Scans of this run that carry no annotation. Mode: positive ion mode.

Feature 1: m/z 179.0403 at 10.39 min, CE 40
167.631 850
88.358 999
71.218 843
60.924 747
57.228 788

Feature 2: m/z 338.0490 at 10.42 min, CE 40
226.204 999
158.120 763
121.015 697
118.856 766

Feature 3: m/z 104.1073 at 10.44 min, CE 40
104.107 999
94.201 31
88.354 35
74.242 32
63.293 34
60.082 414
58.066 56
56.548 40
55.175 35

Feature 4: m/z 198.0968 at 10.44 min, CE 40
186.950 869
120.688 911
115.772 956
100.626 824
56.547 999

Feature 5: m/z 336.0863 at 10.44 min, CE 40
336.087 999
218.105 442
218.079 355
202.976 413
176.961 398
172.141 157
157.079 175
104.107 520
97.117 139
95.912 161
86.097 189

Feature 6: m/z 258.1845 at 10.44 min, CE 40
218.084 999
104.107 439
54.084 183

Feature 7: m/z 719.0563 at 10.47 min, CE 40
628.305 999
619.822 893
613.238 742
502.479 939
463.827 936
226.188 769
116.019 693
65.952 772

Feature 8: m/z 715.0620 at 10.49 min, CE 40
688.250 196
448.045 194
446.047 248
393.051 442
342.043 301
340.047 755
338.049 388
287.043 209
285.048 189
218.093 999
181.038 231
179.040 584
177.043 364
133.843 208

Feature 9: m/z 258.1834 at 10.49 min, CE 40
150.346 890
121.846 789
104.107 996
96.401 999
58.204 813

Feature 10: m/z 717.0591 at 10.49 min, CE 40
498.318 293
410.177 242
340.046 355
320.278 293
281.822 247
218.088 564
218.062 999
69.910 235

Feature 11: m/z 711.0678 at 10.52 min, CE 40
446.055 337
444.055 466
393.050 198
391.051 388
389.058 178
340.045 341
338.050 999
336.054 372
285.046 472
283.049 298
218.112 514
186.939 145
179.040 350
177.044 610

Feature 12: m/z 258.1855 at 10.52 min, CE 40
235.050 161
226.185 171
218.100 999
71.903 139
63.926 152

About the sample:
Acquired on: Thermo Q Exactive Orbitrap
Material: DMEM with 10% fetal bovine serum
Run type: medium control
This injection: chromatography: HILIC; SeQuant ZIC-pHILIC 5um polymer, 150x2.1mm; group: DON
Study: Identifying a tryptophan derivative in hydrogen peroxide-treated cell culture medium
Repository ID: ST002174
